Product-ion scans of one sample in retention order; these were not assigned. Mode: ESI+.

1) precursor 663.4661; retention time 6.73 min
165.1254, 51 | 185.1145, 64 | 201.1420, 53 | 205.0908, 63 |
212.1745, 49 | 227.1516, 56 | 233.1837, 53 | 240.1871, 55 |
253.1362, 54 | 279.1470, 77 | 285.2010, 61 | 297.2424, 55 |
315.2199, 54 | 393.2578, 59 | 422.3311, 56 | 440.3149, 56 |
473.3484, 49 | 660.5056, 60 | 661.3506, 49 | 661.4127, 134 |
661.4625, 66 | 663.4589, 999

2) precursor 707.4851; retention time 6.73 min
167.1074, 52 | 173.1267, 49 | 175.0800, 49 | 184.0715, 58 |
202.0972, 44 | 227.1351, 63 | 230.1523, 50 | 235.1743, 71 |
243.0240, 93 | 255.1920, 44 | 269.1940, 47 | 271.1166, 73 |
275.2188, 63 | 303.1487, 45 | 331.2350, 55 | 335.1405, 49 |
425.3089, 45 | 467.3771, 47 | 519.3374, 92 | 688.4017, 59 |
705.4424, 166 | 707.4878, 999

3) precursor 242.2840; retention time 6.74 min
93.0647, 82 | 97.0642, 82 | 168.0906, 98 | 223.2092, 86 |
242.2814, 999

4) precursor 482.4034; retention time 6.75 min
99.0466, 319 | 177.1126, 248 | 195.0961, 235 | 211.1317, 277 |
219.0055, 554 | 225.1033, 315 | 249.1266, 290 | 251.1470, 294 |
283.1771, 357 | 337.1578, 281 | 339.2280, 260 | 347.2606, 256 |
349.1307, 260 | 405.1925, 533 | 413.1111, 248 | 422.3644, 340 |
464.3046, 243 | 465.3682, 663 | 479.2633, 651 | 480.2361, 298 |
480.2772, 336 | 482.4098, 999

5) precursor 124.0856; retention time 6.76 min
124.0853, 999

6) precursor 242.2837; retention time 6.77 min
188.4152, 34 | 242.2819, 999

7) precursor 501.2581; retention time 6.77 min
165.0936, 98 | 193.1267, 94 | 227.0499, 145 | 240.2441, 94 |
250.1867, 87 | 260.9968, 79 | 261.1739, 82 | 282.2347, 114 |
291.1826, 112 | 293.2523, 86 | 307.1538, 105 | 317.0707, 159 |
327.1364, 108 | 344.1710, 107 | 349.3310, 112 | 397.1543, 98 |
399.1965, 168 | 440.3713, 114 | 445.2028, 82 | 483.2510, 89 |
499.3736, 480 | 501.2537, 999

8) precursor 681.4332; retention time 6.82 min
171.1041, 31 | 180.1100, 31 | 184.0725, 30 | 214.1229, 29 |
227.1421, 29 | 233.1396, 34 | 247.2198, 30 | 291.1886, 29 |
303.1581, 32 | 315.0935, 32 | 334.9639, 29 | 354.2475, 29 |
356.1107, 28 | 389.1763, 26 | 493.3240, 112 | 494.3405, 50 |
663.4246, 39 | 664.4612, 31 | 678.4863, 45 | 679.3974, 52 |
679.4513, 100 | 681.4345, 999

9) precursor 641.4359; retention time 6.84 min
95.0810, 194 | 137.1332, 939 | 183.1174, 155 | 187.1190, 143 |
199.1505, 177 | 201.0917, 170 | 215.1433, 211 | 227.1296, 144 |
229.1589, 311 | 265.2002, 182 | 353.2463, 140 | 383.2927, 161 |
410.3148, 193 | 417.3279, 167 | 435.3282, 271 | 436.3285, 147 |
453.3381, 426 | 454.3424, 164 | 623.4300, 999 | 624.4370, 297 |
639.4226, 258 | 641.4438, 329

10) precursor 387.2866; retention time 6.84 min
133.0943, 45 | 158.9723, 53 | 213.0101, 58 | 215.0425, 78 |
244.1420, 62 | 255.1175, 71 | 259.0489, 67 | 271.1400, 12 |
276.0534, 32 | 281.1383, 40 | 297.1273, 46 | 298.2688, 55 |
324.3280, 65 | 326.9955, 25 | 345.2489, 48 | 369.1351, 30 |
369.2694, 57 | 370.2991, 46 | 385.1653, 38 | 385.2764, 55 |
387.2895, 999

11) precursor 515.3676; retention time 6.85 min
109.0963, 113 | 144.0897, 147 | 191.1789, 133 | 197.1454, 121 |
214.1516, 139 | 233.1131, 133 | 249.1481, 129 | 259.1612, 119 |
316.1942, 105 | 326.2225, 133 | 397.2776, 131 | 399.2832, 486 |
400.3136, 149 | 401.2859, 145 | 453.3787, 111 | 457.3314, 207 |
458.3384, 111 | 477.3362, 107 | 513.3024, 119 | 513.3568, 386 |
513.3937, 167 | 515.3671, 999

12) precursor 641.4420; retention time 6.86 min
137.1319, 567 | 179.1396, 362 | 233.1230, 349 | 239.1457, 393 |
262.1909, 362 | 278.2175, 497 | 299.2112, 353 | 325.1873, 432 |
387.2337, 523 | 399.3294, 345 | 435.3149, 624 | 437.3411, 458 |
452.2751, 480 | 488.2942, 336 | 581.4211, 345 | 605.4308, 366 |
623.4263, 999 | 624.4364, 358 | 624.4818, 393 | 625.4038, 345 |
639.3826, 384 | 639.4328, 432

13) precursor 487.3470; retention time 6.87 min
100.0489, 58 | 111.0834, 56 | 125.0976, 68 | 145.0958, 59 |
173.1212, 88 | 181.0841, 74 | 205.1647, 57 | 227.1718, 57 |
233.2262, 60 | 245.2332, 83 | 255.1840, 145 | 258.9231, 56 |
277.2024, 65 | 279.1809, 84 | 299.1912, 75 | 325.2348, 73 |
335.1727, 70 | 409.3366, 61 | 453.3370, 56 | 470.3082, 61 |
485.3181, 216 | 487.3531, 999

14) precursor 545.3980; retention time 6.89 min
85.0700, 113 | 105.0667, 135 | 165.0947, 115 | 209.1184, 125 |
211.0631, 107 | 231.0559, 125 | 243.2062, 125 | 251.1765, 139 |
252.1337, 154 | 255.2106, 121 | 306.2916, 111 | 314.2175, 117 |
329.2037, 109 | 345.2064, 139 | 385.2590, 201 | 385.2824, 115 |
420.9435, 111 | 455.3236, 133 | 530.4068, 139 | 543.3229, 357 |
543.3822, 125 | 545.4023, 999

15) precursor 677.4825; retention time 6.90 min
114.0892, 147 | 165.0650, 171 | 171.1014, 159 | 181.0855, 203 |
184.0707, 217 | 187.0751, 145 | 189.1332, 154 | 227.1266, 145 |
234.1549, 147 | 237.1637, 150 | 249.0534, 198 | 287.1316, 154 |
337.1049, 166 | 359.2537, 162 | 365.1296, 174 | 369.2509, 152 |
409.3009, 171 | 505.3425, 174 | 645.4221, 205 | 675.3744, 159 |
675.4657, 222 | 677.4901, 999

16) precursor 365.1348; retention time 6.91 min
99.0776, 77 | 108.0879, 65 | 112.1155, 79 | 123.0786, 75 |
159.0840, 102 | 165.0541, 63 | 173.1309, 69 | 219.0155, 70 |
219.0618, 60 | 259.1659, 49 | 274.1826, 56 | 279.2126, 49 |
297.1711, 117 | 305.2471, 67 | 307.1623, 65 | 342.1726, 45 |
347.3177, 45 | 349.2459, 46 | 363.2852, 89 | 365.1334, 999

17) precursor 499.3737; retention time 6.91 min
111.0757, 176 | 112.0885, 234 | 147.1173, 186 | 159.1089, 144 |
165.1257, 139 | 171.1052, 144 | 175.1412, 179 | 184.0726, 141 |
191.1052, 144 | 209.1200, 165 | 234.0934, 181 | 236.1322, 165 |
241.1070, 202 | 246.1620, 192 | 277.0480, 234 | 298.3409, 170 |
313.2858, 354 | 435.3349, 186 | 457.6904, 192 | 465.2988, 141 |
497.3586, 402 | 499.3757, 999

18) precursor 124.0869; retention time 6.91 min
107.0835, 98 | 124.0854, 999

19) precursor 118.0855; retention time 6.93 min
118.0858, 999 | 118.1187, 110

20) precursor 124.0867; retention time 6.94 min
123.0824, 53 | 123.0934, 81 | 123.9642, 37 | 124.0370, 147 |
124.0573, 51 | 124.0861, 999

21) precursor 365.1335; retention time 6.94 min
107.0692, 71 | 111.1123, 121 | 151.1085, 72 | 155.0696, 45 |
163.1099, 68 | 167.8069, 27 | 195.1017, 91 | 201.1148, 69 |
231.2298, 79 | 239.1226, 71 | 259.2439, 57 | 279.1236, 48 |
305.2032, 72 | 345.2723, 65 | 347.3145, 68 | 361.2335, 23 |
363.1787, 65 | 363.2557, 131 | 365.1346, 999

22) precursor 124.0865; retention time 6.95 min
123.0740, 109 | 124.0414, 352 | 124.0851, 999 | 124.4893, 45

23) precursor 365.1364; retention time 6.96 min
111.0833, 145 | 123.0410, 137 | 181.0257, 153 | 183.1394, 118 |
196.8474, 48 | 233.1343, 67 | 276.1646, 104 | 281.1143, 137 |
299.1281, 142 | 303.1852, 134 | 305.1786, 104 | 347.2529, 131 |
347.3231, 72 | 349.2656, 121 | 363.2154, 96 | 363.2509, 123 |
363.2813, 268 | 365.1348, 999

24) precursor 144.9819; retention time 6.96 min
102.0530, 122 | 103.9603, 93 | 121.9653, 926 | 123.9705, 96 |
131.9601, 254 | 144.9806, 999

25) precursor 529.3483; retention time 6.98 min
85.0648, 186 | 91.0538, 302 | 95.0858, 163 | 149.1245, 168 |
185.1267, 263 | 191.1815, 194 | 207.1328, 186 | 235.1342, 341 |
237.1518, 165 | 245.1418, 201 | 255.1761, 191 | 257.1356, 178 |
298.1830, 240 | 335.2605, 191 | 337.1013, 191 | 355.2124, 209 |
403.2575, 173 | 432.2926, 157 | 445.3173, 248 | 467.3567, 248 |
513.3608, 214 | 529.3490, 999

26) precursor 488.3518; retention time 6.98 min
123.0440, 864 | 123.0593, 765 | 127.0771, 765 | 139.1134, 888 |
149.0972, 703 | 153.1270, 679 | 195.0937, 716 | 203.1342, 679 |
206.1284, 666 | 212.1512, 691 | 217.1581, 642 | 219.0667, 888 |
231.1685, 666 | 246.1240, 999 | 247.1803, 716 | 301.2186, 814 |
375.1849, 679 | 425.3331, 679 | 427.3191, 642 | 427.3528, 827 |
469.3474, 642 | 471.3331, 814

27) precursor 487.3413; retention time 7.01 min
104.0797, 588 | 133.0997, 694 | 155.0725, 517 | 171.1260, 673 |
203.1816, 730 | 209.1174, 425 | 213.1127, 468 | 223.1203, 460 |
260.1646, 517 | 263.0706, 482 | 298.2314, 489 | 329.2386, 468 |
335.2624, 468 | 383.3188, 538 | 442.0771, 411 | 450.3629, 517 |
451.3553, 439 | 454.3388, 517 | 469.3410, 432 | 471.3460, 446 |
485.3204, 999 | 485.3599, 680

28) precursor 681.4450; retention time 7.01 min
125.0960, 158 | 165.0932, 184 | 187.0758, 158 | 227.1260, 303 |
229.1076, 186 | 240.1241, 161 | 241.1348, 220 | 284.2311, 154 |
311.2018, 175 | 325.2732, 214 | 365.1356, 287 | 371.2588, 163 |
401.2137, 163 | 415.2332, 216 | 435.3283, 172 | 437.3471, 230 |
463.2135, 158 | 497.2638, 202 | 521.3352, 184 | 678.4597, 172 |
679.4303, 710 | 681.4386, 999

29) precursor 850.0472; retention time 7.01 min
199.1458, 46 | 211.0934, 44 | 217.1582, 62 | 227.1253, 46 |
227.9252, 49 | 245.9325, 50 | 251.0955, 54 | 273.0819, 49 |
315.2044, 47 | 437.2334, 51 | 469.3528, 53 | 493.2928, 45 |
523.9500, 47 | 675.9899, 145 | 709.4362, 61 | 807.9973, 999 |
808.9911, 80 | 813.4650, 49 | 847.5114, 119 | 847.5582, 80 |
848.4889, 65 | 850.0470, 392

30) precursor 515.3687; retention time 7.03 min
109.1045, 121 | 155.0680, 132 | 178.1652, 149 | 213.1468, 111 |
217.1223, 94 | 219.1015, 143 | 233.2365, 134 | 275.2082, 111 |
313.2138, 100 | 361.2712, 121 | 369.2419, 122 | 371.2219, 104 |
397.2893, 128 | 455.3726, 107 | 472.2966, 98 | 498.3661, 126 |
499.3828, 136 | 505.8811, 98 | 513.2466, 107 | 513.3491, 715 |
513.4100, 117 | 515.3675, 999

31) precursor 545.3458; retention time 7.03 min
83.0491, 131 | 160.1188, 181 | 177.1665, 244 | 189.1664, 218 |
201.1274, 232 | 203.1746, 173 | 207.0966, 155 | 207.1725, 139 |
211.2063, 155 | 237.1815, 149 | 241.1897, 141 | 249.1815, 272 |
250.1896, 207 | 277.2560, 145 | 323.1954, 135 | 349.1599, 131 |
364.0554, 141 | 373.2302, 137 | 407.3386, 159 | 485.3476, 177 |
543.3728, 250 | 545.3429, 999

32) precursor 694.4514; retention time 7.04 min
123.0397, 286 | 175.1470, 207 | 184.0737, 999 | 186.1526, 229 |
187.1423, 197 | 223.0948, 277 | 227.1354, 401 | 245.1508, 213 |
251.1898, 213 | 306.1823, 239 | 341.2509, 200 | 367.1744, 267 |
439.3262, 220 | 547.3562, 204 | 549.3274, 248 | 582.3120, 245 |
657.4418, 289 | 691.4074, 258 | 691.4451, 331 | 691.5087, 258 |
691.5350, 315 | 692.4332, 515

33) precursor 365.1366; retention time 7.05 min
96.0874, 80 | 101.0585, 99 | 145.0924, 72 | 167.1404, 90 |
187.1138, 120 | 193.1168, 59 | 195.1088, 72 | 203.1804, 75 |
237.1804, 61 | 279.0535, 84 | 299.1264, 78 | 319.1619, 99 |
324.1565, 57 | 325.0378, 75 | 325.2477, 57 | 331.3120, 57 |
339.1861, 61 | 342.1714, 69 | 347.2979, 107 | 363.2442, 228 |
363.2890, 126 | 365.1350, 999

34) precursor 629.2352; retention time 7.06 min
105.0303, 86 | 159.1213, 77 | 189.0138, 65 | 227.1224, 80 |
231.1664, 70 | 235.1462, 58 | 236.1387, 60 | 261.1073, 321 |
262.1162, 70 | 276.1731, 61 | 317.1732, 96 | 333.1655, 147 |
401.2244, 63 | 409.1301, 226 | 410.1256, 142 | 439.3357, 59 |
441.3613, 70 | 469.3300, 80 | 484.3679, 83 | 626.4286, 59 |
627.4233, 109 | 629.2353, 999

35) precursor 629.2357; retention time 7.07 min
135.1092, 115 | 159.0715, 107 | 182.0995, 115 | 195.1062, 117 |
221.1284, 98 | 228.1892, 104 | 261.1100, 345 | 269.1859, 172 |
289.1633, 122 | 309.1826, 109 | 319.1830, 105 | 357.9466, 104 |
409.1189, 203 | 449.3103, 107 | 453.3310, 98 | 455.3583, 126 |
469.3280, 235 | 507.1921, 183 | 576.4082, 108 | 626.4588, 121 |
627.3892, 284 | 629.2354, 999

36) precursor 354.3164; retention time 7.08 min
177.1242, 104 | 179.1031, 289 | 193.1217, 176 | 197.0833, 262 |
197.1326, 230 | 267.1099, 154 | 269.0558, 113 | 309.0256, 167 |
313.2784, 258 | 313.2952, 294 | 314.2887, 149 | 331.1955, 267 |
331.3011, 624 | 332.2958, 104 | 333.2885, 217 | 334.2988, 185 |
337.0623, 230 | 352.2479, 158 | 354.3151, 999

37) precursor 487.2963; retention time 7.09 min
95.0825, 72 | 99.0795, 47 | 147.1093, 47 | 151.1036, 52 |
163.0637, 43 | 163.0761, 43 | 207.1024, 40 | 263.0465, 469 |
264.0443, 75 | 276.2028, 45 | 319.1087, 405 | 320.1055, 43 |
357.2302, 54 | 375.1702, 766 | 376.1684, 184 | 431.2335, 554 |
432.2373, 206 | 467.3626, 56 | 485.1090, 495 | 485.3102, 60 |
485.3533, 70 | 487.2906, 999

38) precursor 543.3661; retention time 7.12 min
95.0847, 418 | 109.0990, 445 | 159.1164, 429 | 175.1422, 456 |
185.1313, 662 | 195.0922, 391 | 207.1428, 407 | 210.0837, 407 |
227.1265, 369 | 263.0414, 402 | 277.1783, 706 | 285.2484, 440 |
329.2506, 451 | 331.2307, 386 | 341.2502, 445 | 375.1721, 657 |
465.3446, 369 | 466.3383, 423 | 483.3480, 999 | 487.2905, 662 |
541.3571, 386 | 543.3734, 923

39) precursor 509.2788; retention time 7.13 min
96.0852, 134 | 110.1068, 138 | 115.0786, 104 | 165.1225, 103 |
167.1090, 97 | 173.1363, 159 | 179.1010, 113 | 193.1247, 131 |
210.1462, 111 | 215.1465, 101 | 219.1699, 195 | 256.2706, 108 |
260.2401, 108 | 277.2144, 101 | 298.2353, 99 | 364.2368, 124 |
445.2654, 90 | 471.5396, 113 | 506.3118, 90 | 506.3517, 108 |
507.3540, 127 | 509.2812, 999

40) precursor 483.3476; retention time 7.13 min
125.0569, 555 | 131.0758, 666 | 141.1017, 731 | 145.0998, 675 |
173.1219, 583 | 185.1310, 888 | 187.1518, 527 | 193.1249, 833 |
195.0965, 657 | 219.1694, 684 | 223.0618, 666 | 250.1709, 647 |
269.1252, 666 | 272.1728, 657 | 315.2565, 611 | 375.1735, 971 |
383.2067, 712 | 423.3614, 620 | 465.3435, 611 | 475.8094, 601 |
481.3554, 999 | 483.3533, 962

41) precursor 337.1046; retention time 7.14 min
113.0979, 112 | 178.1664, 112 | 250.1550, 51 | 303.2280, 45 |
319.2535, 77 | 321.3160, 24 | 335.1153, 51 | 335.1836, 60 |
335.2557, 139 | 337.1007, 999

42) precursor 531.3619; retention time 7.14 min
167.0717, 55 | 173.1294, 114 | 177.1088, 64 | 189.1116, 84 |
197.0834, 79 | 229.1301, 87 | 233.1110, 73 | 275.1567, 59 |
293.2093, 82 | 310.1764, 58 | 319.2391, 64 | 336.2570, 75 |
337.2097, 87 | 387.2602, 88 | 392.7424, 65 | 413.3493, 108 |
415.2737, 62 | 433.1501, 68 | 497.3836, 72 | 513.3859, 103 |
529.3507, 230 | 531.3613, 999

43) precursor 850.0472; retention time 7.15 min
175.0703, 66 | 187.1361, 64 | 222.1930, 72 | 227.1261, 77 |
248.9111, 111 | 262.1204, 62 | 278.2204, 85 | 291.1256, 66 |
319.9292, 92 | 331.1828, 65 | 334.2195, 63 | 338.9388, 73 |
421.2381, 63 | 525.3110, 70 | 543.9589, 78 | 563.9674, 106 |
807.9969, 999 | 808.9977, 165 | 818.5001, 65 | 847.5053, 210 |
847.5396, 131 | 850.0500, 582

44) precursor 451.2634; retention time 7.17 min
89.0551, 68 | 93.0691, 77 | 159.0760, 119 | 159.1143, 91 |
163.1517, 75 | 169.0800, 55 | 171.1048, 75 | 239.1295, 75 |
271.2339, 113 | 307.1681, 59 | 355.2833, 92 | 356.2121, 69 |
371.3404, 57 | 383.2557, 68 | 395.2137, 95 | 407.3524, 84 |
431.3522, 55 | 435.3494, 76 | 447.3217, 54 | 449.2061, 55 |
449.3206, 281 | 451.2650, 999

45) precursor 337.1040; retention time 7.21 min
95.0892, 85 | 205.1872, 95 | 216.1338, 77 | 227.1812, 78 |
233.0728, 74 | 263.2000, 58 | 277.2140, 55 | 303.2699, 57 |
305.1340, 29 | 319.1166, 71 | 327.1369, 52 | 335.1714, 76 |
335.2190, 116 | 335.2572, 227 | 337.1039, 999

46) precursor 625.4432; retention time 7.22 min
121.1048, 99 | 203.1376, 93 | 227.1458, 98 | 227.1809, 111 |
241.1947, 103 | 255.1775, 91 | 263.1756, 108 | 274.9327, 85 |
295.1570, 106 | 299.2360, 137 | 309.2049, 104 | 411.9854, 91 |
419.3258, 325 | 437.3384, 773 | 438.3469, 124 | 565.4279, 140 |
622.0296, 999 | 622.4584, 134 | 623.0311, 503 | 623.3723, 106 |
623.4053, 93 | 625.4384, 657

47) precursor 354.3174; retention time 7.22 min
95.0821, 213 | 97.0993, 161 | 127.1142, 248 | 161.1285, 391 |
162.1512, 382 | 164.0698, 83 | 175.1402, 261 | 181.1206, 265 |
187.0774, 222 | 213.1831, 256 | 221.2253, 326 | 260.1500, 265 |
293.2973, 217 | 313.1900, 204 | 313.2174, 122 | 319.2930, 152 |
331.3036, 678 | 332.3080, 330 | 335.2940, 174 | 352.2610, 304 |
354.3169, 999

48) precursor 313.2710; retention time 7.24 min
95.0884, 162 | 97.1006, 160 | 99.0803, 190 | 125.0557, 108 |
149.0624, 176 | 163.1104, 73 | 165.1604, 132 | 181.0822, 167 |
182.1178, 115 | 233.1857, 125 | 237.2169, 174 | 238.2209, 195 |
239.2533, 110 | 256.2068, 47 | 277.1823, 110 | 293.2774, 38 |
311.2495, 78 | 313.2694, 999

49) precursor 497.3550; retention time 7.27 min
101.0592, 154 | 121.0991, 171 | 147.1156, 127 | 154.0977, 102 |
173.1316, 139 | 187.1489, 142 | 191.1806, 102 | 197.0831, 142 |
206.1383, 133 | 207.1037, 231 | 279.1895, 106 | 281.2268, 106 |
285.2498, 108 | 312.2427, 123 | 313.2568, 108 | 355.2901, 114 |
413.2993, 158 | 457.3295, 162 | 458.3195, 119 | 495.2542, 189 |
495.3288, 341 | 497.3580, 999

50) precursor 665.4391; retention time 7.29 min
91.0514, 73 | 154.1193, 57 | 179.1070, 83 | 195.1018, 62 |
203.1835, 87 | 209.1189, 58 | 217.1536, 60 | 231.1429, 57 |
284.1616, 74 | 309.2730, 61 | 365.1310, 69 | 369.2415, 59 |
422.3666, 55 | 423.3229, 67 | 444.3670, 57 | 458.3309, 60 |
647.4344, 91 | 649.4684, 126 | 662.4227, 198 | 663.4382, 212 |
663.5083, 60 | 665.4450, 999

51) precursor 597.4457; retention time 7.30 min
135.1166, 210 | 137.0947, 247 | 151.1093, 235 | 175.1301, 347 |
187.1467, 192 | 213.1220, 219 | 233.1486, 216 | 241.1055, 192 |
241.1552, 180 | 251.1524, 238 | 257.1484, 213 | 307.1571, 250 |
319.2057, 219 | 342.1561, 231 | 392.2859, 253 | 399.2907, 216 |
419.3261, 180 | 498.3581, 201 | 579.3475, 204 | 580.4613, 216 |
595.4055, 502 | 597.4534, 999

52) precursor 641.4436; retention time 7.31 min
123.1143, 461 | 124.1195, 627 | 125.0942, 530 | 163.1077, 572 |
163.1457, 489 | 187.1479, 751 | 233.1532, 461 | 237.1558, 482 |
239.1834, 489 | 241.1688, 991 | 245.1481, 503 | 283.1835, 744 |
284.2769, 613 | 295.1879, 544 | 313.2690, 475 | 371.1991, 530 |
387.2404, 565 | 433.3446, 537 | 435.3224, 999 | 453.3332, 613 |
542.3616, 592 | 639.4299, 944

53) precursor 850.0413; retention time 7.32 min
135.0796, 69 | 173.1000, 68 | 184.0734, 72 | 199.1322, 52 |
233.1446, 60 | 277.1986, 49 | 288.0009, 59 | 307.2242, 82 |
359.9497, 89 | 391.2054, 62 | 447.2613, 84 | 543.9520, 107 |
643.4476, 58 | 675.4760, 49 | 675.9916, 61 | 691.4835, 49 |
708.4309, 52 | 808.0015, 999 | 809.0042, 208 | 847.5430, 106 |
847.5840, 68 | 850.0445, 358

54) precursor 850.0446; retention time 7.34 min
151.1110, 75 | 171.1031, 83 | 178.0910, 78 | 227.9259, 63 |
247.9333, 111 | 307.1845, 67 | 337.1903, 63 | 503.9963, 76 |
505.3617, 81 | 523.9503, 82 | 545.3123, 64 | 549.0609, 69 |
675.9771, 189 | 684.4686, 67 | 808.0018, 999 | 808.9825, 68 |
809.0154, 72 | 810.0040, 69 | 833.5645, 69 | 847.5387, 156 |
848.4946, 114 | 850.0553, 331

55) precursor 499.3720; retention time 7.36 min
95.0483, 111 | 95.0897, 56 | 99.0809, 69 | 125.0951, 57 |
129.0866, 59 | 149.1299, 72 | 173.1365, 81 | 179.1059, 70 |
187.1465, 58 | 193.0858, 62 | 197.1474, 77 | 200.1303, 55 |
205.1992, 55 | 241.2019, 53 | 266.1011, 73 | 283.1931, 53 |
284.2761, 61 | 413.2485, 66 | 437.3428, 82 | 497.2735, 211 |
497.3566, 410 | 499.3715, 999

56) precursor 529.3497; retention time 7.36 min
124.1213, 83 | 125.0913, 114 | 131.0819, 95 | 133.0852, 87 |
149.0995, 78 | 176.1539, 99 | 207.0973, 74 | 228.1291, 85 |
233.1176, 119 | 251.1295, 87 | 283.2644, 105 | 285.1192, 76 |
319.2253, 500 | 320.2247, 85 | 333.1990, 78 | 343.2253, 83 |
467.3170, 86 | 468.3686, 113 | 479.0681, 90 | 509.3936, 77 |
527.3438, 236 | 529.3514, 999

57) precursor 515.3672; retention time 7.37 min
95.0476, 157 | 127.0796, 144 | 147.1139, 128 | 161.1353, 137 |
163.0692, 164 | 185.0822, 280 | 187.1515, 139 | 225.1471, 128 |
241.1908, 128 | 253.1057, 123 | 254.1511, 192 | 267.1574, 128 |
275.1633, 125 | 297.2567, 125 | 312.2957, 162 | 431.2589, 130 |
475.2879, 169 | 477.3350, 196 | 496.3391, 155 | 497.4005, 132 |
513.3622, 568 | 515.3690, 999

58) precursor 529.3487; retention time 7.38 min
151.1082, 71 | 161.1368, 79 | 180.1275, 76 | 186.0805, 78 |
195.0637, 78 | 225.1087, 76 | 231.1048, 70 | 233.1122, 327 |
233.1581, 75 | 245.1371, 73 | 247.1826, 94 | 249.1104, 83 |
256.2159, 75 | 269.1275, 78 | 283.2717, 90 | 319.2246, 177 |
449.3435, 84 | 491.3768, 113 | 527.2651, 73 | 527.3414, 190 |
527.3705, 136 | 529.3484, 999

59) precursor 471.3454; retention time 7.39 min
109.0657, 231 | 127.0756, 309 | 139.0722, 213 | 164.1196, 231 |
189.1733, 238 | 203.1067, 213 | 227.1792, 327 | 245.1517, 256 |
271.1770, 331 | 279.2365, 391 | 311.2934, 363 | 312.2718, 277 |
313.2731, 650 | 314.2801, 217 | 315.2365, 320 | 344.2446, 256 |
363.2583, 220 | 468.4340, 629 | 469.3059, 690 | 469.3543, 466 |
469.3979, 306 | 469.4421, 999

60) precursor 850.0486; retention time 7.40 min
95.0495, 86 | 153.9836, 74 | 155.1260, 74 | 178.0798, 76 |
199.0282, 73 | 236.9610, 71 | 265.1877, 78 | 289.2130, 90 |
333.1293, 80 | 353.2776, 72 | 363.1790, 94 | 381.0297, 77 |
651.3273, 90 | 675.9904, 193 | 692.4398, 79 | 807.9936, 999 |
809.0009, 110 | 828.5309, 77 | 846.6023, 88 | 847.5440, 148 |
848.5193, 110 | 850.0360, 510

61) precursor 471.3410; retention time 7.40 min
95.0559, 102 | 97.0634, 237 | 99.0463, 91 | 151.1461, 99 |
161.1316, 78 | 163.1079, 116 | 177.1675, 121 | 191.0217, 73 |
192.1851, 82 | 195.0986, 98 | 261.1798, 74 | 263.0770, 74 |
269.0685, 71 | 295.1550, 84 | 311.2881, 137 | 410.3593, 73 |
453.3474, 96 | 468.4388, 114 | 469.3242, 374 | 469.3811, 75 |
469.4382, 304 | 471.3418, 999

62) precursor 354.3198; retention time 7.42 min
99.0640, 413 | 103.0573, 192 | 107.0850, 188 | 141.1173, 151 |
163.0733, 181 | 164.1148, 92 | 177.1221, 192 | 235.0694, 243 |
240.2634, 144 | 242.2760, 136 | 243.2903, 236 | 253.1467, 173 |
261.2329, 243 | 265.2514, 181 | 267.2268, 177 | 292.0773, 118 |
311.2940, 125 | 327.1978, 177 | 331.3045, 516 | 341.1395, 181 |
349.3247, 428 | 354.3180, 999

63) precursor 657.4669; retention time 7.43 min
167.0652, 253 | 167.1001, 289 | 167.1471, 292 | 171.0840, 243 |
175.1521, 239 | 187.1489, 278 | 189.1115, 429 | 223.0936, 264 |
227.1179, 281 | 260.1612, 250 | 267.1212, 999 | 323.1925, 510 |
331.2386, 317 | 341.2090, 289 | 361.1953, 243 | 367.2498, 317 |
452.3575, 362 | 471.3385, 285 | 513.3596, 246 | 639.4384, 390 |
655.3889, 289 | 655.4610, 538

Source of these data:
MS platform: maXis
Study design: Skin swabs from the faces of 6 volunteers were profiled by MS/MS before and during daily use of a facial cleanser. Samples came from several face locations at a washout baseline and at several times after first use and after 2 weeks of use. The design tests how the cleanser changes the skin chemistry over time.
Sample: run type: blank
Title: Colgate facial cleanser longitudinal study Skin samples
